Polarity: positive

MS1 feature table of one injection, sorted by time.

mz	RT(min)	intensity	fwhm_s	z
117.930	0.07	1.5e1	5	-
145.928	0.08	2.9e1	6	-
114.967	0.14	1.8e1	2	-
143.952	0.21	1.7e1	5	-
186.952	0.25	3.2e1	14	-
112.957	0.27	1.5e1	4	-
158.956	0.33	7.0e1	9	-
128.947	0.33	4.1e1	17	-
135.944	0.37	1.8e1	3	-
130.961	0.38	4.3e1	6	-
143.957	0.38	2.6e1	8	-
139.960	0.42	1.5e1	6	-
130.965	0.47	4.2e1	8	-
143.957	0.50	2.5e1	7	-
113.961	0.53	4.6e1	21	-
113.962	0.62	4.9e1	5	-
186.956	0.63	2.0e1	5	-
158.959	0.66	6.9e1	6	-
128.950	0.66	4.7e1	15	-
130.962	0.66	3.7e1	7	-
146.160	0.68	5.9e1	3	-
842.285	0.70	1.9e1	3	-
369.859	0.70	1.8e1	2	-
157.026	0.70	1.6e1	3	-
496.892	0.71	8.3e1	3	-
386.909	0.71	8.2e1	3	-
528.872	0.71	7.8e1	3	-
450.890	0.71	7.6e1	4	-
255.933	0.71	7.0e1	3	-
556.845	0.71	6.9e1	4	-
529.868	0.71	6.8e1	3	-
726.846	0.71	6.5e1	4	-
256.934	0.71	6.2e1	3	-
758.808	0.71	5.4e1	3	-
483.838	0.71	4.4e1	3	-
500.887	0.71	4.2e1	4	-
842.803	0.71	3.6e1	3	-
468.901	0.71	3.6e1	4	-
873.783	0.71	3.4e1	4	-
132.996	0.71	2.9e1	5	-
885.284	0.71	2.4e1	3	-
955.761	0.71	2.0e1	4	-
818.756	0.71	1.9e1	4	-
584.875	0.72	7.1e1	3	-
215.909	0.72	7.0e1	4	-
110.314	0.72	6.9e1	3	-
416.858	0.72	6.2e1	3	-
451.895	0.72	6.0e1	4	-
899.770	0.72	5.6e1	3	1
871.796	0.72	5.4e1	3	-
110.676	0.72	5.1e1	3	-
100.020	0.72	4.9e1	5	-
558.831	0.72	4.8e1	4	-
783.799	0.72	4.6e1	3	-
984.769	0.72	3.9e1	3	-
841.824	0.72	3.8e1	4	-
123.039	0.72	3.6e1	4	-
928.775	0.72	3.0e1	3	-
110.256	0.72	2.6e1	2	-
799.796	0.72	2.4e1	4	-
956.770	0.72	2.3e1	2	-
904.767	0.72	1.8e1	4	-
557.846	0.73	7.5e1	4	-
497.894	0.73	6.2e1	4	-
703.777	0.73	5.7e1	3	-
327.888	0.73	4.6e1	3	-
241.993	0.73	3.3e1	4	-
927.792	0.73	3.2e1	4	-
559.834	0.73	3.0e1	4	-
470.895	0.73	3.0e1	3	-
105.001	0.73	2.8e1	4	-
902.754	0.73	2.7e1	3	-
829.279	0.73	1.5e1	3	-
614.864	0.74	7.9e1	4	-
754.846	0.74	7.0e1	4	-
615.847	0.74	5.5e1	4	-
582.872	0.74	5.2e1	4	-
443.868	0.74	4.6e1	3	-
827.795	0.74	2.7e1	3	-
500.753	0.79	6.7e1	2	-
922.532	0.79	7.5e1	3	-
207.887	0.79	5.6e1	2	-
934.489	0.80	7.6e1	2	-
676.628	0.80	6.7e1	2	-
460.754	0.83	7.2e1	4	-
196.872	0.84	6.2e1	4	-
305.130	0.85	7.6e1	6	-
120.063	0.85	4.7e1	3	-
472.856	0.85	3.8e1	4	-
298.993	0.85	3.7e1	4	-
149.059	0.86	7.5e1	3	-
169.056	0.87	5.1e1	3	-
120.064	0.91	3.2e1	3	-
289.084	0.92	8.5e1	2	-
324.056	0.92	6.1e1	3	-
115.036	0.92	4.3e1	3	-
1178.847	0.92	2.0e1	3	-
1049.295	0.93	8.2e1	3	-
885.229	0.93	7.0e1	2	-
322.078	0.93	6.1e1	3	-
514.117	0.93	5.3e1	3	-
109.026	0.93	4.7e1	2	-
475.165	0.93	3.4e1	4	-
351.058	0.93	3.0e1	6	-
428.026	0.94	5.1e1	3	-
525.654	0.94	4.5e1	3	-
576.092	0.94	4.4e1	4	-
354.097	0.94	3.4e1	3	-
265.009	0.95	7.7e1	5	-
134.045	0.95	5.9e1	9	-
1139.219	0.95	4.7e1	3	-
396.022	0.95	3.4e1	5	-
797.113	0.96	7.7e1	3	-
264.015	0.96	7.5e1	8	-
805.158	0.96	7.0e1	4	1
229.150	0.96	7.1e1	3	-
776.078	0.98	2.4e1	5	-
979.063	0.98	2.2e1	4	-
203.042	0.98	2.0e1	10	-
501.021	0.99	8.3e1	9	-
169.008	0.99	6.2e1	4	-
222.937	0.99	2.5e1	5	-
215.015	0.99	2.2e1	3	-
843.121	1.00	6.1e1	6	-
102.054	1.00	2.1e1	6	-
106.046	1.00	1.9e1	6	-
518.993	1.01	4.2e1	7	-
134.041	1.01	3.7e1	7	-
348.066	1.01	3.5e1	3	-
463.063	1.01	3.0e1	4	-
549.074	1.01	1.9e1	4	-
382.297	1.01	1.8e1	3	-
248.041	1.02	1.8e1	3	-
495.001	1.03	3.2e1	6	-
738.138	1.03	2.7e1	5	-
874.054	1.03	2.1e1	4	-
707.195	1.04	5.8e1	4	-
652.911	1.04	1.7e1	4	-
463.053	1.05	4.2e1	7	-
279.038	1.05	3.0e1	3	-
494.003	1.05	2.1e1	7	-
325.104	1.05	1.4e1	4	-
396.020	1.06	3.9e1	3	-
396.028	1.07	4.2e1	12	-
537.057	1.07	2.2e1	5	-
739.132	1.07	2.0e1	5	-
145.043	1.07	1.6e1	4	-
261.050	1.09	5.4e1	4	-
859.111	1.11	2.3e1	4	-
123.044	1.12	2.8e1	5	-
501.012	1.13	2.2e1	3	-
277.029	1.14	6.9e1	4	-
324.004	1.14	1.4e1	4	-
123.039	1.15	3.2e1	4	-
102.054	1.15	2.3e1	8	-
205.948	1.15	2.0e1	5	-
321.953	1.16	3.2e1	4	-
227.012	1.16	1.6e1	5	-
139.038	1.17	1.5e1	3	-
268.939	1.18	3.0e1	4	-
165.052	1.18	2.6e1	6	-
366.104	1.18	3.1e1	7	-
215.011	1.19	7.3e1	8	-
268.944	1.19	2.4e1	5	-
150.055	1.20	2.2e1	5	-
141.953	1.20	2.0e1	5	-
489.183	1.20	1.5e1	3	-
123.044	1.21	3.4e1	6	-
113.959	1.21	1.6e1	6	-
276.113	1.22	6.0e1	4	-
396.020	1.22	2.5e1	6	-
362.992	1.23	5.8e1	3	-
366.097	1.23	1.8e1	5	-
230.987	1.24	7.1e1	21	-
437.958	1.25	2.3e1	8	-
189.030	1.25	2.0e1	3	-
428.025	1.26	2.3e1	3	-
543.122	1.28	3.4e1	5	-
396.026	1.29	2.7e1	4	-
588.051	1.29	2.4e1	7	-
275.989	1.29	2.1e1	4	-
397.028	1.29	1.8e1	6	-
141.959	1.29	1.7e1	6	-
127.038	1.30	2.3e1	12	-
147.027	1.30	1.6e1	4	-
101.023	1.31	1.9e1	4	-
152.052	1.32	5.6e1	2	-
338.092	1.32	2.0e1	4	-
217.123	1.33	6.7e1	3	-
136.059	1.33	6.6e1	3	-
124.037	1.33	3.2e1	3	-
115.035	1.33	2.3e1	14	-
278.023	1.33	1.7e1	5	-
452.989	1.34	2.3e1	4	-
263.010	1.34	6.2e1	8	-
111.005	1.34	2.8e1	14	-
215.011	1.36	6.6e1	4	-
123.040	1.37	4.4e1	4	-
104.105	1.38	5.4e1	9	-
408.995	1.38	1.5e1	6	-
